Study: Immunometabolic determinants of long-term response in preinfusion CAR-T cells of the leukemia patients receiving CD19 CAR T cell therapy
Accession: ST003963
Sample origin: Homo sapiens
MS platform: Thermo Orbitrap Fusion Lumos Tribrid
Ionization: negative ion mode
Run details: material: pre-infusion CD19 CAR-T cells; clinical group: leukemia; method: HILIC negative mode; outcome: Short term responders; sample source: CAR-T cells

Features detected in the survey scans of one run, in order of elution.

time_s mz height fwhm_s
377 389.036 4.1e4 2
377 473.047 2.4e4 3
378 121.039 2.6e5 4
378 179.003 2.3e5 7
378 475.058 2.0e5 4
378 367.001 1.8e5 3
378 143.026 1.7e5 6
378 325.016 1.3e5 3
378 394.020 1.1e5 3
378 533.017 8.8e4 3
378 308.036 8.4e4 3
378 511.035 7.3e4 3
378 228.004 7.2e4 4
378 372.038 6.5e4 3
378 619.092 6.4e4 3
378 368.998 6.1e4 3
378 286.054 5.6e4 4
378 295.010 4.5e4 3
378 424.960 3.8e4 4
378 641.075 3.4e4 3
378 325.034 3.4e4 4
378 451.979 2.8e4 2
378 409.112 2.3e5 4
378 78.058 2.3e5 3
378 261.053 1.2e5 5
378 323.037 1.0e5 4
378 118.026 8.0e4 3
378 597.111 7.5e4 3
378 281.052 6.1e4 3
378 431.094 5.6e4 3
378 350.954 2.7e4 3
378 372.988 2.6e4 4
379 350.056 3.8e4 3
379 235.038 3.0e4 3
379 76.048 1.8e5 5
379 264.072 1.5e5 4
379 220.970 1.2e5 5
379 202.103 9.6e4 5
379 134.895 7.0e4 5
379 627.137 5.1e4 3
379 333.061 4.7e4 4
380 202.474 8.9e4 6
380 120.708 5.1e4 5
380 201.353 5.0e4 8
380 355.043 4.8e4 5
380 461.121 3.4e4 4
380 178.294 3.3e4 7
380 482.097 3.2e4 3
380 204.051 3.2e4 5
381 505.085 1.7e5 5
381 294.100 8.5e4 5
381 181.000 8.4e4 6
381 229.048 7.4e4 4
381 649.119 5.7e4 3
381 151.326 5.1e4 5
381 563.042 4.3e4 4
381 232.038 3.5e4 6
381 671.101 3.4e4 4
381 439.138 3.3e4 3
381 263.066 3.1e4 4
381 541.061 2.6e4 4
381 330.111 1.6e5 6
381 397.027 1.0e5 5
381 316.082 9.0e4 4
381 338.064 7.1e4 6
381 424.046 5.5e4 5
381 149.064 4.9e4 5
381 679.146 4.5e4 4
381 79.059 4.1e4 6
382 303.124 2.8e5 4
382 535.111 2.1e5 5
382 202.096 2.1e5 7
382 130.087 2.0e5 13
382 233.074 1.5e5 5
382 105.074 1.3e5 5
382 258.030 1.1e5 5
382 201.683 9.7e4 9
382 133.060 9.0e4 4
382 324.128 8.2e4 4
382 87.064 7.5e4 5
382 257.019 5.1e4 6
382 250.996 4.7e4 5
382 189.026 4.1e4 6
382 399.025 3.7e4 5
382 262.064 3.5e4 3
382 593.070 3.4e4 4
382 293.011 3.4e4 3
382 363.088 3.1e4 4
382 349.117 2.7e4 3
382 454.072 2.6e4 4
382 429.050 2.6e4 4
382 124.004 2.6e4 11
382 129.056 1.9e5 8
382 360.137 1.7e5 4
382 161.046 1.5e5 6
382 346.109 1.4e5 4
382 201.686 1.4e5 4
382 368.091 1.4e5 5
382 202.099 1.2e5 6
382 320.030 1.2e5 4
382 202.106 1.1e5 3
382 333.150 9.5e4 4
382 427.053 8.6e4 5
382 150.816 6.6e4 5
382 178.292 6.3e4 8
382 211.026 5.6e4 6
382 709.171 5.2e4 3
382 385.069 4.8e4 5
382 548.135 4.5e4 5
382 395.144 4.4e4 8
382 89.814 3.8e4 9
382 701.128 3.7e4 4
382 440.078 3.6e4 4
382 571.087 3.1e4 2
383 87.009 2.3e5 7
383 543.155 2.1e5 4
383 565.137 2.0e5 3
383 209.029 1.5e5 5
383 172.049 1.4e5 5
383 236.048 1.0e5 6
383 233.009 6.9e4 6
383 355.132 6.6e4 4
383 578.162 5.0e4 4
383 731.154 3.7e4 3
383 271.030 3.0e4 5
384 231.011 2.1e5 6
384 382.119 2.0e5 5
384 368.156 1.3e5 6
384 124.077 3.4e4 8
384 284.046 3.4e4 3
384 347.018 3.0e4 5
384 221.155 2.7e4 9
384 222.054 2.6e4 6
384 451.098 9.1e4 3
384 421.072 7.0e4 4
384 533.101 3.3e4 3
384 263.950 3.3e4 6
384 254.052 3.2e4 4
384 226.033 2.5e4 5
385 337.059 2.3e5 5
385 91.030 1.3e5 12
385 307.033 1.1e5 5
385 419.062 8.0e4 5
385 389.035 4.5e4 5
385 352.093 4.2e4 11
385 501.065 4.1e4 4
385 313.015 3.8e4 5
385 201.077 2.9e4 12
385 503.074 2.6e4 6
385 472.985 2.5e4 3
385 218.052 1.6e5 8
385 127.001 1.3e5 8
385 295.065 7.1e4 5
385 194.989 6.3e4 10
385 202.041 5.7e4 9
385 142.087 5.4e4 9
385 168.067 3.3e4 14
385 464.122 3.2e4 5
385 287.912 2.9e4 5
385 390.982 2.6e4 5
386 112.988 3.0e4 7
386 181.081 2.6e4 4
386 75.010 2.8e4 6
387 116.973 2.5e5 5
387 387.026 1.7e5 5
387 244.036 1.7e5 6
387 271.055 1.5e5 7
387 350.083 9.1e4 5
387 233.924 9.0e4 7
387 358.946 8.3e4 5
387 118.970 8.2e4 8
387 370.869 7.8e4 6
387 276.943 7.0e4 6
387 469.029 6.1e4 5
387 201.685 5.9e4 2
387 232.979 5.4e4 6
387 246.033 5.2e4 6
387 252.979 5.1e4 5
387 199.023 4.7e4 11
387 440.949 4.6e4 3
387 360.043 4.5e4 7
387 221.004 4.3e4 5
387 362.982 4.0e4 4
387 396.931 3.9e4 5
387 278.997 3.7e4 6
387 267.066 3.5e4 7
387 254.907 3.4e4 6
387 280.979 3.2e4 4
387 121.944 3.2e4 5
387 194.940 3.0e4 6
387 500.916 2.6e4 3
387 256.961 1.6e5 7
387 292.892 1.5e5 7
387 250.982 1.3e5 6
387 314.928 1.1e5 6
387 143.991 9.7e4 8
387 310.902 8.6e4 7
387 174.955 6.2e4 9
387 292.946 5.7e4 7
387 336.910 5.0e4 5
